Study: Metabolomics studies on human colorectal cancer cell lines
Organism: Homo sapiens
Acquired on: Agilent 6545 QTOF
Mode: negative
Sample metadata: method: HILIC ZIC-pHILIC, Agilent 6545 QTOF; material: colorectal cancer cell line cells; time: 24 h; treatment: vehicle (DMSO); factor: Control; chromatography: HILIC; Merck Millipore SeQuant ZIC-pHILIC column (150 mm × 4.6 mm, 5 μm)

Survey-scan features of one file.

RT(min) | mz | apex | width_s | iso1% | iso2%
3.10 | 806.510 | 2.1e3 | 4 | - | -
3.11 | 839.557 | 3.9e3 | 9 | - | -
3.11 | 795.519 | 3.5e3 | 5 | - | -
3.11 | 240.162 | 2.5e3 | 9 | - | -
3.12 | 906.629 | 3.5e3 | 19 | 72 | -
3.13 | 839.484 | 2.6e3 | 4 | - | -
3.15 | 247.454 | 4.6e3 | 6 | - | -
3.15 | 844.945 | 4.4e3 | 100 | - | -
3.16 | 904.615 | 2.9e3 | 17 | - | -
3.17 | 779.516 | 9.1e3 | 11 | - | -
3.17 | 90.021 | 3.3e3 | 102 | - | -
3.17 | 380.999 | 2.1e3 | 16 | - | -
3.18 | 239.157 | 4.4e3 | 26 | - | -
3.18 | 444.995 | 4.2e3 | 7 | - | -
3.19 | 535.282 | 5.4e3 | 20 | - | -
3.19 | 796.530 | 4.5e3 | 12 | - | -
3.19 | 475.312 | 3.9e3 | 7 | - | -
3.20 | 780.530 | 5.9e3 | 9 | - | -
3.20 | 712.986 | 3.5e3 | 15 | - | -
3.20 | 798.531 | 3.1e3 | 16 | - | -
3.20 | 99.045 | 2.9e3 | 11 | - | -
3.20 | 944.939 | 2.4e3 | 29 | - | -
3.21 | 293.197 | 4.6e3 | 7 | - | -
3.21 | 771.511 | 3.5e3 | 25 | - | -
3.21 | 393.768 | 2.8e3 | 13 | - | -
3.21 | 646.453 | 2.5e3 | 11 | - | -
3.22 | 489.277 | 9.7e3 | 19 | 36 | -
3.22 | 791.482 | 5.5e3 | 9 | - | -
3.22 | 901.576 | 3.9e3 | 11 | - | -
3.22 | 661.435 | 2.8e3 | 13 | - | -
3.24 | 713.494 | 7.1e3 | 13 | - | -
3.24 | 1191.766 | 5.5e3 | 19 | 77 | -
3.24 | 797.534 | 3.8e3 | 17 | - | -
3.24 | 711.476 | 2.9e3 | 14 | 57 | -
3.24 | 422.227 | 2.4e3 | 13 | - | -
3.24 | 536.285 | 2.1e3 | 9 | - | -
3.25 | 855.501 | 9.9e3 | 28 | 60 | -
3.25 | 841.531 | 7.1e3 | 8 | - | -
3.25 | 533.386 | 6.5e3 | 24 | 45 | -
3.25 | 832.505 | 6.5e3 | 23 | - | -
3.25 | 758.497 | 5.7e3 | 37 | 61 | -
3.25 | 917.603 | 5.1e3 | 24 | - | -
3.25 | 851.555 | 3.8e3 | 7 | - | -
3.25 | 785.517 | 3.4e3 | 22 | - | -
3.25 | 675.492 | 2.7e3 | 21 | - | -
3.25 | 937.574 | 2.7e3 | 15 | - | -
3.25 | 705.476 | 2.5e3 | 14 | - | -
3.25 | 700.006 | 2.5e3 | 14 | - | -
3.25 | 1135.710 | 2.3e3 | 10 | - | -
3.26 | 745.497 | 9.1e3 | 24 | - | -
3.26 | 875.558 | 6.9e3 | 5 | - | -
3.26 | 699.978 | 4.8e3 | 23 | - | -
3.26 | 733.506 | 2.7e3 | 24 | - | -
3.26 | 222.157 | 2.3e3 | 7 | - | -
3.26 | 727.000 | 2.2e3 | 11 | - | -
3.27 | 831.499 | 7.0e3 | 24 | - | -
3.27 | 645.449 | 5.4e3 | 33 | - | -
3.27 | 713.526 | 3.9e3 | 6 | - | -
3.27 | 706.486 | 2.5e3 | 15 | - | -
3.27 | 908.635 | 2.3e3 | 20 | - | -
3.27 | 643.438 | 2.2e3 | 8 | - | -
3.28 | 671.464 | 6.9e3 | 33 | - | -
3.28 | 784.512 | 6.4e3 | 32 | - | -
3.28 | 395.243 | 4.9e3 | 28 | - | -
3.28 | 878.598 | 4.8e3 | 47 | - | -
3.28 | 545.454 | 3.2e3 | 18 | - | -
3.28 | 621.625 | 3.1e3 | 5 | - | -
3.28 | 66.020 | 2.5e3 | 22 | - | -
3.28 | 743.481 | 2.3e3 | 7 | - | -
3.28 | 685.963 | 2.1e3 | 11 | - | -
3.29 | 421.225 | 9.1e3 | 37 | - | -
3.29 | 674.486 | 5.3e3 | 30 | - | -
3.29 | 719.484 | 4.4e3 | 32 | - | -
3.29 | 533.411 | 3.7e3 | 9 | - | -
3.29 | 339.325 | 3.5e3 | 30 | - | -
3.29 | 1175.769 | 2.9e3 | 19 | - | -
3.29 | 527.444 | 2.9e3 | 16 | - | -
3.29 | 629.228 | 2.6e3 | 11 | - | -
3.29 | 668.377 | 2.3e3 | 6 | - | -
3.29 | 703.525 | 2.3e3 | 13 | - | -
3.29 | 918.607 | 2.3e3 | 17 | - | -
3.29 | 902.582 | 2.2e3 | 16 | - | -
3.29 | 647.491 | 2.2e3 | 5 | - | -
3.30 | 891.589 | 7.4e3 | 32 | - | -
3.30 | 563.503 | 6.6e3 | 18 | - | -
3.30 | 543.440 | 5.0e3 | 28 | - | -
3.30 | 712.518 | 4.5e3 | 16 | - | -
3.30 | 353.210 | 4.2e3 | 32 | - | -
3.30 | 383.352 | 3.4e3 | 25 | - | -
3.30 | 645.598 | 2.4e3 | 13 | - | -
3.31 | 803.570 | 1.0e4 | 37 | - | -
3.31 | 130.993 | 9.6e3 | 69 | - | -
3.31 | 830.589 | 8.5e3 | 44 | - | -
3.31 | 231.004 | 5.9e3 | 135 | - | -
3.31 | 712.485 | 5.7e3 | 18 | - | -
3.31 | 591.373 | 4.0e3 | 19 | - | -
3.31 | 737.507 | 3.8e3 | 11 | - | -
3.31 | 632.628 | 3.6e3 | 34 | - | -
3.31 | 732.490 | 3.1e3 | 25 | - | -
3.31 | 667.372 | 3.1e3 | 20 | - | -
3.31 | 882.611 | 3.1e3 | 18 | - | -
3.31 | 609.384 | 2.9e3 | 14 | - | -
3.31 | 553.230 | 2.8e3 | 17 | - | -
3.31 | 543.465 | 2.6e3 | 5 | - | -
3.31 | 540.523 | 2.6e3 | 5 | - | -
3.31 | 665.624 | 2.4e3 | 8 | - | -
3.31 | 695.465 | 2.3e3 | 14 | - | -
3.33 | 828.574 | 6.6e3 | 37 | - | -
3.33 | 856.597 | 5.3e3 | 36 | - | -
3.33 | 592.576 | 4.5e3 | 29 | - | -
3.33 | 880.597 | 4.0e3 | 33 | - | -
3.33 | 444.995 | 3.6e3 | 10 | - | -
3.33 | 309.242 | 3.0e3 | 18 | - | -
3.33 | 606.613 | 2.6e3 | 17 | - | -
3.33 | 1176.771 | 2.3e3 | 12 | - | -
3.34 | 418.098 | 4.5e3 | 9 | - | -
3.34 | 522.517 | 4.5e3 | 25 | - | -
3.34 | 666.636 | 4.1e3 | 32 | - | -
3.34 | 561.503 | 4.1e3 | 39 | - | -
3.34 | 851.555 | 3.8e3 | 8 | - | -
3.34 | 660.509 | 3.8e3 | 34 | - | -
3.34 | 632.593 | 3.7e3 | 32 | - | -
3.34 | 647.463 | 3.7e3 | 36 | - | -
3.34 | 309.300 | 3.5e3 | 23 | - | -
3.34 | 247.451 | 3.3e3 | 11 | - | -
3.34 | 674.631 | 3.2e3 | 34 | - | -
3.34 | 783.647 | 3.0e3 | 24 | - | -
3.34 | 731.539 | 3.0e3 | 25 | - | -
3.34 | 902.639 | 2.8e3 | 22 | - | -
3.34 | 283.206 | 2.6e3 | 9 | - | -
3.34 | 395.266 | 2.4e3 | 8 | - | -
3.35 | 740.524 | 1.1e4 | 36 | 55 | -
3.35 | 850.595 | 1.1e4 | 45 | 34 | -
3.35 | 253.216 | 9.7e3 | 34 | - | -
3.35 | 621.599 | 7.6e3 | 24 | 55 | -
3.35 | 800.552 | 6.5e3 | 33 | 60 | -
3.35 | 522.485 | 5.7e3 | 23 | 40 | -
3.35 | 826.556 | 5.1e3 | 34 | 67 | -
3.35 | 734.506 | 4.9e3 | 31 | - | -
3.35 | 618.579 | 4.8e3 | 26 | - | -
3.35 | 340.201 | 4.5e3 | 47 | - | -
3.35 | 858.613 | 4.2e3 | 39 | - | -
3.35 | 697.483 | 4.0e3 | 46 | - | -
3.35 | 531.468 | 3.2e3 | 20 | - | -
3.35 | 550.518 | 3.2e3 | 25 | - | -
3.35 | 618.608 | 3.0e3 | 9 | - | -
3.35 | 672.611 | 2.6e3 | 25 | - | -
3.35 | 606.577 | 2.2e3 | 6 | - | -
3.36 | 832.580 | 1.1e4 | 41 | - | -
3.36 | 824.657 | 6.6e3 | 32 | 57 | -
3.36 | 421.249 | 6.0e3 | 38 | - | -
3.36 | 284.287 | 5.2e3 | 30 | - | -
3.36 | 754.563 | 4.5e3 | 34 | - | -
3.36 | 644.595 | 4.4e3 | 28 | - | -
3.36 | 688.490 | 4.2e3 | 30 | - | -
3.36 | 713.993 | 4.0e3 | 26 | - | -
3.36 | 686.502 | 3.6e3 | 5 | - | -
3.36 | 118.016 | 3.6e3 | 62 | - | -
3.36 | 920.601 | 3.2e3 | 22 | 64 | -
3.36 | 922.612 | 2.9e3 | 18 | - | -
3.36 | 554.513 | 2.9e3 | 26 | - | -
3.36 | 660.624 | 2.5e3 | 17 | - | -
3.36 | 808.653 | 2.4e3 | 7 | - | -
3.36 | 305.268 | 2.4e3 | 8 | - | -
3.36 | 604.601 | 2.3e3 | 6 | - | -
3.37 | 534.488 | 1.1e4 | 28 | - | -
3.37 | 659.507 | 8.8e3 | 28 | - | -
3.37 | 770.565 | 8.7e3 | 41 | 56 | -
3.37 | 634.610 | 7.6e3 | 28 | - | -
3.37 | 854.584 | 5.9e3 | 33 | 65 | -
3.37 | 852.573 | 5.8e3 | 32 | 58 | -
3.37 | 309.220 | 5.6e3 | 18 | - | -
3.37 | 591.580 | 5.1e3 | 31 | - | -
3.37 | 305.247 | 4.8e3 | 32 | - | -
3.37 | 877.608 | 4.5e3 | 5 | - | -
3.37 | 508.497 | 3.7e3 | 34 | - | -
3.37 | 829.574 | 3.4e3 | 30 | - | -
3.37 | 824.558 | 3.1e3 | 32 | - | -
3.37 | 636.614 | 2.4e3 | 10 | - | -
3.37 | 593.574 | 2.1e3 | 8 | - | -
3.38 | 419.251 | 8.8e3 | 37 | - | -
3.38 | 727.539 | 8.7e3 | 34 | - | -
3.38 | 265.166 | 6.9e3 | 16 | - | -
3.38 | 702.528 | 5.6e3 | 41 | - | -
3.38 | 495.268 | 5.5e3 | 22 | - | -
3.38 | 672.486 | 5.2e3 | 41 | - | -
3.38 | 634.640 | 4.6e3 | 30 | - | -
3.38 | 370.299 | 3.4e3 | 20 | - | -
3.38 | 771.602 | 3.2e3 | 7 | - | -
3.38 | 285.240 | 2.5e3 | 6 | - | -
3.38 | 900.604 | 2.4e3 | 9 | - | -
3.39 | 715.546 | 1.1e4 | 37 | - | -
3.39 | 756.577 | 5.3e3 | 41 | 55 | 100
3.39 | 831.592 | 4.8e3 | 40 | - | -
3.39 | 687.514 | 3.0e3 | 13 | - | -
3.39 | 688.521 | 2.8e3 | 19 | - | -
3.39 | 879.585 | 2.6e3 | 13 | - | -
3.39 | 811.678 | 2.2e3 | 9 | - | -
3.40 | 807.586 | 1.0e4 | 41 | - | -
3.40 | 717.521 | 1.0e4 | 43 | 38 | -
3.40 | 798.642 | 7.9e3 | 35 | - | -
3.40 | 361.281 | 6.4e3 | 43 | - | -
3.40 | 309.278 | 6.1e3 | 32 | - | -
3.40 | 635.614 | 3.3e3 | 27 | - | -
3.40 | 331.000 | 3.1e3 | 24 | - | -
3.40 | 328.254 | 3.1e3 | 20 | - | -
3.42 | 841.541 | 8.8e3 | 31 | - | -
3.42 | 370.277 | 6.6e3 | 39 | - | -
3.42 | 253.235 | 4.8e3 | 32 | - | -
3.42 | 195.004 | 4.8e3 | 85 | - | -
3.42 | 600.502 | 4.4e3 | 55 | - | -
3.42 | 279.232 | 4.3e3 | 37 | - | -
3.42 | 311.294 | 4.0e3 | 32 | - | -
3.42 | 755.567 | 3.5e3 | 34 | - | -
3.42 | 356.261 | 3.4e3 | 39 | - | -
3.42 | 420.252 | 3.3e3 | 28 | - | -
3.42 | 120.053 | 3.3e3 | 9 | - | -
3.42 | 183.012 | 2.8e3 | 14 | - | -
3.42 | 433.138 | 2.7e3 | 17 | - | -
3.42 | 645.477 | 2.7e3 | 5 | - | -
3.42 | 619.584 | 2.3e3 | 11 | - | -
3.42 | 798.534 | 2.3e3 | 5 | - | -
3.43 | 779.562 | 8.5e3 | 41 | - | -
3.43 | 876.621 | 8.5e3 | 47 | - | -
3.43 | 698.502 | 6.9e3 | 19 | - | -
3.43 | 508.471 | 6.3e3 | 30 | - | -
3.43 | 315.136 | 5.5e3 | 22 | - | -
3.43 | 812.659 | 4.5e3 | 39 | - | -
3.43 | 810.673 | 3.5e3 | 41 | - | -
3.43 | 638.605 | 3.0e3 | 24 | - | -
3.43 | 329.268 | 2.9e3 | 3 | - | -
3.44 | 699.552 | 8.6e3 | 31 | - | -
3.44 | 297.173 | 7.1e3 | 14 | - | -
3.44 | 664.622 | 4.3e3 | 30 | - | -
3.44 | 144.992 | 4.1e3 | 22 | - | -
3.44 | 737.516 | 3.8e3 | 20 | - | -
3.44 | 112.999 | 3.1e3 | 11 | - | -
3.45 | 303.232 | 9.5e3 | 34 | - | -
3.45 | 875.670 | 8.3e3 | 53 | 67 | -
3.45 | 730.546 | 6.0e3 | 46 | - | -
3.45 | 713.491 | 5.3e3 | 18 | - | -
3.45 | 799.645 | 5.2e3 | 35 | - | -
3.45 | 181.005 | 5.1e3 | 93 | - | -
3.45 | 303.253 | 4.8e3 | 10 | - | -
3.45 | 342.246 | 4.3e3 | 37 | - | -
3.45 | 555.270 | 4.1e3 | 32 | - | -
3.45 | 713.527 | 3.8e3 | 18 | - | -
3.45 | 534.558 | 3.7e3 | 39 | - | -
3.45 | 732.552 | 2.7e3 | 35 | - | -
3.45 | 580.511 | 2.7e3 | 18 | - | -
3.46 | 328.234 | 5.6e3 | 31 | - | -
3.46 | 329.248 | 5.0e3 | 35 | - | -
3.46 | 828.684 | 4.7e3 | 34 | - | -
3.46 | 877.617 | 4.0e3 | 32 | - | -
3.46 | 685.493 | 2.5e3 | 6 | - | -
3.46 | 342.267 | 2.3e3 | 9 | - | -
3.47 | 780.559 | 8.1e3 | 46 | 64 | -
3.47 | 327.253 | 7.5e3 | 30 | - | -
3.47 | 437.258 | 5.6e3 | 47 | - | -
3.47 | 712.484 | 4.6e3 | 5 | - | -
3.47 | 686.515 | 3.5e3 | 34 | - | -
3.47 | 711.621 | 2.7e3 | 50 | - | -
3.47 | 890.672 | 2.6e3 | 27 | - | -
3.48 | 736.514 | 7.4e3 | 55 | - | -
3.48 | 256.235 | 7.0e3 | 39 | - | -
3.48 | 739.505 | 4.8e3 | 11 | - | -
3.48 | 315.156 | 3.2e3 | 14 | - | -
3.48 | 301.236 | 2.8e3 | 11 | - | -
3.48 | 304.235 | 2.7e3 | 9 | - | -
3.48 | 889.660 | 2.5e3 | 6 | - | -
3.48 | 269.247 | 2.4e3 | 14 | - | -
3.48 | 696.485 | 2.1e3 | 16 | - | -
3.49 | 312.169 | 9.0e3 | 39 | - | -
3.49 | 301.216 | 4.5e3 | 29 | - | -
3.49 | 285.222 | 4.4e3 | 34 | - | -
3.49 | 800.654 | 4.4e3 | 37 | 58 | -
3.49 | 282.270 | 3.9e3 | 40 | - | -
3.49 | 591.612 | 3.4e3 | 32 | - | -
3.49 | 877.678 | 2.4e3 | 3 | - | -
3.49 | 299.258 | 2.3e3 | 8 | - | -
3.51 | 282.251 | 7.6e3 | 30 | - | -
3.51 | 112.985 | 5.5e3 | 25 | - | -
3.51 | 739.515 | 4.1e3 | 5 | - | -
3.51 | 712.523 | 3.6e3 | 5 | - | -
3.51 | 864.683 | 3.5e3 | 24 | - | -
3.51 | 851.589 | 3.3e3 | 18 | - | -
3.52 | 284.267 | 9.6e3 | 37 | - | -
3.52 | 873.643 | 9.3e3 | 19 | - | -
3.52 | 827.677 | 7.1e3 | 34 | - | -
3.52 | 321.171 | 3.2e3 | 19 | - | -
3.52 | 718.558 | 2.6e3 | 6 | - | -
3.53 | 535.547 | 4.7e3 | 20 | - | -
3.53 | 340.228 | 3.2e3 | 33 | - | -
3.53 | 327.144 | 3.1e3 | 6 | - | -
3.53 | 813.661 | 2.6e3 | 20 | - | -
3.53 | 271.227 | 2.5e3 | 14 | - | -
3.54 | 277.144 | 6.5e3 | 22 | - | -
3.54 | 210.089 | 5.4e3 | 20 | - | -
3.54 | 178.099 | 3.2e3 | 13 | - | -
3.54 | 709.606 | 2.3e3 | 7 | - | -
3.55 | 599.500 | 1.0e4 | 55 | - | -
3.55 | 429.354 | 5.9e3 | 35 | - | -
3.55 | 251.185 | 4.4e3 | 18 | - | -
3.55 | 60.994 | 3.8e3 | 43 | - | -
3.55 | 509.474 | 2.5e3 | 20 | - | -
3.56 | 207.155 | 1.0e4 | 23 | - | -
3.56 | 279.178 | 9.8e3 | 28 | - | -
3.56 | 209.154 | 6.5e3 | 32 | - | -
3.56 | 298.153 | 5.5e3 | 25 | - | -
3.56 | 563.503 | 4.6e3 | 22 | - | -
3.56 | 222.157 | 4.0e3 | 25 | - | -
3.56 | 494.992 | 4.0e3 | 7 | - | -
3.56 | 209.171 | 3.2e3 | 28 | - | -
3.56 | 193.104 | 3.1e3 | 14 | - | -
3.56 | 785.520 | 2.5e3 | 9 | - | -
3.56 | 618.478 | 2.1e3 | 9 | - | -
3.57 | 251.164 | 8.2e3 | 17 | - | -
3.57 | 298.128 | 7.5e3 | 19 | - | -
3.57 | 735.526 | 6.4e3 | 58 | - | -
3.57 | 61.011 | 5.0e3 | 27 | - | -
3.57 | 272.122 | 4.2e3 | 20 | - | -
3.57 | 303.252 | 4.0e3 | 5 | - | -
3.57 | 601.512 | 3.0e3 | 53 | - | -
3.57 | 210.107 | 2.9e3 | 14 | - | -
3.58 | 313.197 | 3.8e3 | 17 | - | -
3.58 | 151.076 | 3.1e3 | 10 | - | -
3.58 | 739.538 | 3.0e3 | 5 | - | -
3.58 | 857.600 | 2.9e3 | 14 | - | -
3.58 | 225.169 | 2.4e3 | 13 | - | -
3.60 | 616.469 | 9.0e3 | 61 | - | -
3.60 | 277.165 | 2.8e3 | 10 | - | -
3.60 | 339.144 | 2.6e3 | 11 | - | -
3.60 | 535.284 | 2.3e3 | 7 | - | -
3.61 | 874.654 | 8.8e3 | 32 | - | -
3.61 | 339.223 | 8.7e3 | 29 | - | -
3.61 | 220.165 | 5.4e3 | 23 | - | -
3.61 | 225.149 | 4.4e3 | 53 | - | -
3.61 | 832.504 | 3.7e3 | 24 | - | -
3.61 | 247.460 | 3.5e3 | 5 | - | -
3.61 | 194.094 | 3.4e3 | 16 | - | -
3.61 | 430.973 | 3.3e3 | 96 | - | -
3.61 | 227.201 | 3.2e3 | 30 | - | -
3.61 | 590.621 | 2.6e3 | 36 | - | -
3.62 | 193.087 | 6.8e3 | 16 | - | -
3.62 | 882.519 | 5.8e3 | 22 | - | -
3.62 | 236.172 | 4.5e3 | 19 | - | -
3.62 | 882.550 | 4.4e3 | 5 | - | -
3.62 | 247.170 | 4.2e3 | 30 | - | -
3.62 | 89.025 | 3.6e3 | 58 | - | -
3.63 | 265.172 | 5.8e3 | 5 | - | -
3.63 | 808.546 | 5.3e3 | 7 | - | -
3.63 | 698.503 | 4.2e3 | 12 | - | -
3.63 | 860.634 | 3.6e3 | 5 | - | -
3.63 | 280.162 | 3.6e3 | 28 | - | -
3.64 | 236.123 | 7.6e3 | 20 | - | -
3.64 | 291.159 | 6.2e3 | 41 | - | -
3.64 | 197.154 | 4.2e3 | 20 | - | -
3.64 | 195.139 | 3.4e3 | 25 | - | -
3.64 | 480.969 | 2.6e3 | 63 | - | -
3.65 | 388.155 | 4.0e3 | 41 | - | -
3.65 | 712.484 | 2.9e3 | 8 | - | -
3.65 | 415.195 | 2.6e3 | 11 | - | -
3.65 | 599.346 | 2.4e3 | 26 | - | -
3.66 | 244.137 | 1.0e4 | 18 | - | -
3.66 | 194.988 | 9.9e3 | 85 | - | -
3.66 | 244.155 | 4.8e3 | 24 | - | -
3.66 | 273.136 | 3.9e3 | 9 | - | -
3.66 | 739.514 | 3.6e3 | 21 | - | -
3.66 | 331.001 | 2.8e3 | 10 | - | -
3.66 | 712.523 | 2.7e3 | 9 | - | -
3.66 | 644.983 | 2.5e3 | 8 | - | -
3.66 | 329.113 | 2.3e3 | 11 | - | -
3.68 | 297.152 | 1.0e4 | 5 | - | -
3.68 | 310.173 | 9.8e3 | 29 | - | -
3.68 | 297.171 | 6.5e3 | 11 | - | -
3.68 | 241.161 | 6.4e3 | 20 | - | -
3.68 | 310.194 | 5.1e3 | 28 | - | -
3.68 | 270.140 | 5.1e3 | 34 | - | -
3.68 | 894.941 | 3.6e3 | 113 | - | -
3.68 | 655.446 | 3.3e3 | 7 | - | -
3.68 | 731.544 | 2.3e3 | 7 | - | -
3.69 | 353.047 | 4.8e3 | 19 | - | -
3.69 | 597.302 | 4.6e3 | 42 | - | -
3.69 | 171.138 | 3.6e3 | 13 | - | -
3.69 | 522.283 | 3.4e3 | 36 | - | -
3.69 | 291.180 | 2.9e3 | 37 | - | -
3.69 | 199.169 | 2.4e3 | 6 | - | -
3.70 | 297.160 | 9.2e3 | 14 | - | -
3.70 | 341.182 | 5.6e3 | 26 | - | -
3.70 | 860.590 | 5.0e3 | 4 | - | -
3.70 | 250.978 | 2.6e3 | 7 | - | -
3.70 | 671.492 | 2.6e3 | 7 | - | -
3.70 | 877.672 | 2.3e3 | 18 | - | -
3.71 | 594.989 | 3.2e3 | 7 | - | -
3.72 | 809.545 | 2.8e3 | 3 | - | -
3.72 | 342.163 | 2.8e3 | 12 | - | -
3.72 | 694.980 | 2.5e3 | 5 | - | -
3.72 | 642.483 | 2.5e3 | 18 | - | -
3.72 | 851.600 | 2.1e3 | 9 | - | -
3.73 | 873.654 | 8.0e3 | 20 | - | -
